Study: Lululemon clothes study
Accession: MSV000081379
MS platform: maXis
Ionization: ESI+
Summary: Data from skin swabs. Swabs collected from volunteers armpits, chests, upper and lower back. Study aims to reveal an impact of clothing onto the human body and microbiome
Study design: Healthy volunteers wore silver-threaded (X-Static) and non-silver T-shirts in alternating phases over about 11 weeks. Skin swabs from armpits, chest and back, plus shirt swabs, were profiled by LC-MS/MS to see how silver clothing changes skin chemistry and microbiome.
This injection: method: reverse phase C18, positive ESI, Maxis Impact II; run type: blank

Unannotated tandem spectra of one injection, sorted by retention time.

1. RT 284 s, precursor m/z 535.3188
major at m/z 184.1039 / 335.1830 / 533.3082.
moderate at m/z 192.1173 / 229.0705 / 251.1219 / 270.8988 / 294.1171 / 317.1433 / 319.1930 / 321.1814 / 419.2415 / 497.3239 / 517.3159.

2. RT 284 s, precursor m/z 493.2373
major at m/z 493.2404.
moderate at m/z 491.2766.
minor at m/z 214.1313 / 230.1116 / 249.2162 / 250.1463 / 282.1109 / 319.1076 / 334.1765 / 340.1626 / 359.8586 / 441.2149 / 475.2903 / 491.2948.

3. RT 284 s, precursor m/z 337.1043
major at m/z 337.1079.
moderate at m/z 95.0460 / 112.9668 / 151.0751 / 188.0783 / 190.0908 / 223.1236 / 238.1099 / 247.0830 / 276.9104 / 305.0225 / 327.1909 / 329.1715 / 330.8936.

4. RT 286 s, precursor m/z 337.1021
major at m/z 337.1052.
moderate at m/z 93.0740 / 151.0531 / 156.9545 / 160.0962 / 209.0792 / 217.0759 / 265.1379 / 268.0742 / 300.9149 / 309.1684 / 317.1930 / 321.1921 / 335.1824.

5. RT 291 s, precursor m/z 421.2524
major at m/z 421.2567.
moderate at m/z 95.0867 / 143.1053 / 163.1442 / 185.0669 / 243.1387 / 249.0763 / 249.0997 / 261.0322 / 263.0793 / 285.1056 / 299.1967 / 316.0127 / 361.2120.

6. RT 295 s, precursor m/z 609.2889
major at m/z 609.2896.
moderate at m/z 155.1028 / 207.0942 / 261.1324 / 267.0776 / 267.1505 / 305.1653 / 407.1063 / 423.1991 / 439.1638 / 484.2743 / 587.2520 / 591.2789 / 607.3267.

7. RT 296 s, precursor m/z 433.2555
major at m/z 433.2528.
moderate at m/z 133.0670 / 134.0675 / 178.0583 / 195.0265 / 197.1319 / 211.0765 / 229.0771 / 232.0732 / 240.0559 / 249.1219 / 283.2023 / 369.2081 / 409.2221.

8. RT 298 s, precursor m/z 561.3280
major at m/z 227.1309 / 525.3077 / 544.3262 / 559.3256 / 561.3363.
moderate at m/z 163.1037 / 211.0998 / 231.1399 / 291.1907 / 347.1558 / 370.2268 / 373.2206 / 401.2130 / 445.2589.

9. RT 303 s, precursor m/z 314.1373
major at m/z 314.1413.
moderate at m/z 125.0949 / 149.0600 / 175.0761 / 189.1145 / 217.0912 / 227.0588 / 236.1533 / 238.1037 / 249.0622 / 263.0798 / 275.1403 / 292.1531 / 306.1678.

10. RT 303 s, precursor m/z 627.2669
major at m/z 453.1815 / 627.2736.
moderate at m/z 189.1203 / 227.0597 / 227.1314 / 245.0667 / 264.0851 / 271.0889 / 285.0991 / 367.2401 / 439.1620 / 441.2149 / 457.1776 / 625.3402.

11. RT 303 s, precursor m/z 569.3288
major at m/z 569.3311.
moderate at m/z 135.0808 / 143.1031 / 213.0951 / 262.9956 / 287.1168 / 320.9780 / 380.1051 / 382.2378 / 525.1942 / 533.2435.
minor at m/z 252.1454 / 343.1589 / 349.2171.

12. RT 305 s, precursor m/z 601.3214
major at m/z 227.1287 / 413.2167 / 583.3113 / 584.3144.
moderate at m/z 125.0975 / 228.1305 / 395.2154 / 397.2213 / 413.2744 / 415.2231 / 416.2045 / 505.6807 / 562.0933 / 599.3538.

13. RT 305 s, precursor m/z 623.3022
major at m/z 623.3000.
moderate at m/z 435.2015 / 438.2080 / 621.4046.
minor at m/z 209.0768 / 211.0889 / 259.1982 / 268.9092 / 289.9240 / 309.1645 / 344.1959 / 349.2390 / 533.8362 / 621.3679.

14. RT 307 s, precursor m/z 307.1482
major at m/z 227.0622 / 263.0795 / 307.1487.
moderate at m/z 149.0112 / 175.1022 / 189.1117 / 200.0334 / 217.0757 / 237.1088 / 245.0685 / 249.0635 / 289.1786 / 298.1416 / 298.1812.

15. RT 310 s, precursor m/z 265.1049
major at m/z 97.0995 / 135.0787 / 139.0679 / 177.0900 / 183.1057 / 207.1030 / 220.1030 / 227.1398 / 236.0832 / 245.1008 / 246.1951 / 247.1304 / 255.1079 / 262.1053.

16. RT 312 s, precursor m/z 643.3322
major at m/z 227.1286 / 453.1814 / 471.1874 / 641.2874.
moderate at m/z 227.0545 / 245.0679 / 261.1931 / 263.0804 / 303.1295 / 324.8461 / 373.6945 / 437.1869 / 454.2433 / 472.1848.

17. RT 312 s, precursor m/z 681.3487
major at m/z 437.1988 / 679.4027 / 681.3445.
moderate at m/z 117.0586 / 162.9941 / 214.1282 / 223.1334 / 227.0553 / 325.1512 / 380.2017 / 395.2065 / 421.1582 / 621.3544 / 679.4760.

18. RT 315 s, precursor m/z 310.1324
major at m/z 291.1928 / 292.2010 / 310.1332.
moderate at m/z 99.0797 / 117.0911 / 121.1051 / 123.0789 / 151.1144 / 165.1064 / 175.1119 / 195.0934 / 284.1350 / 286.9078 / 289.1588.

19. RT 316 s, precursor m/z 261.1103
major at m/z 261.1101.
moderate at m/z 113.0624 / 161.0652 / 231.1046 / 238.0483 / 250.1319.
minor at m/z 107.0891 / 114.0595 / 185.0914 / 199.1221 / 217.0436 / 231.0308 / 243.2476 / 245.0836.

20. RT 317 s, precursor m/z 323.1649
major at m/z 323.1631.
moderate at m/z 107.0482 / 119.0818 / 133.0667 / 157.1039 / 160.0455 / 160.0883 / 176.0863 / 185.0939 / 223.0846 / 226.0989 / 229.1365 / 306.1603 / 321.1987.

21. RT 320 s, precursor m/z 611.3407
major at m/z 611.3404.
moderate at m/z 164.9833 / 168.1730 / 209.0559 / 213.1181 / 227.1343 / 253.1232 / 267.1596 / 351.2068 / 357.1508 / 379.1781 / 409.2297 / 592.2970 / 609.3322.

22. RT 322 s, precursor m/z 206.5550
major at m/z 105.0328.
moderate at m/z 106.0368 / 160.9941 / 179.0012 / 195.0474 / 197.0120 / 204.0571.
minor at m/z 100.9877 / 104.8871 / 161.9990 / 180.0007 / 184.0091 / 198.0134 / 204.9814.

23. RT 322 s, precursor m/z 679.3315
major at m/z 337.1038 / 365.1387 / 365.1878.
moderate at m/z 211.0937 / 249.1205 / 318.1841 / 337.1388 / 363.2172 / 365.2328 / 369.1695 / 434.6714 / 442.2608 / 491.2143 / 525.2256.

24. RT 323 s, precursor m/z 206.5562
major at m/z 105.0338.
moderate at m/z 160.9908 / 197.0147.
minor at m/z 81.0352 / 104.8505 / 105.0586 / 106.0323 / 107.0417 / 146.9764 / 162.9969 / 179.0028 / 195.0474 / 204.0547 / 204.0788.

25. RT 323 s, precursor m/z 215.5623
major at m/z 105.0339 / 160.9892.
moderate at m/z 105.0157 / 106.0365 / 195.0349 / 197.0122.
minor at m/z 178.9977 / 213.0312 / 213.8022.

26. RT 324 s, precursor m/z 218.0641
major at m/z 105.0334.
moderate at m/z 197.0118 / 215.0232.
minor at m/z 105.0586 / 106.0379 / 160.9873 / 179.0009 / 186.9956 / 195.0505 / 196.0430 / 199.0098 / 202.0130 / 204.0551 / 216.0210.

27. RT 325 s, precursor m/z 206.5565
major at m/z 105.0325.
moderate at m/z 160.9925 / 179.0013 / 197.0105.
minor at m/z 106.0344 / 161.9940 / 165.0934 / 184.0038 / 186.0470 / 195.0069 / 195.0458 / 200.9895 / 201.9986 / 204.0474.

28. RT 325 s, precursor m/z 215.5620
major at m/z 105.0316.
moderate at m/z 81.0333 / 106.0350 / 112.1111 / 160.9930 / 178.9985 / 181.0335 / 181.1300 / 186.0435 / 195.0501 / 197.0073 / 197.1513 / 204.0527 / 212.9787.

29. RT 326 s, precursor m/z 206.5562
major at m/z 105.0334 / 197.0098.
moderate at m/z 160.9895 / 179.0011 / 195.0489 / 204.0616.
minor at m/z 105.0115 / 106.0549 / 110.9523 / 150.9844 / 161.9940 / 178.9788 / 183.9983 / 195.1348.

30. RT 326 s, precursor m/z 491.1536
major at m/z 334.0979.
minor at m/z 105.0335 / 149.0592 / 160.9913 / 179.0055 / 226.0901 / 273.0760 / 286.0613 / 333.3394 / 335.0992 / 389.0874 / 390.0930 / 425.2278 / 475.1076.
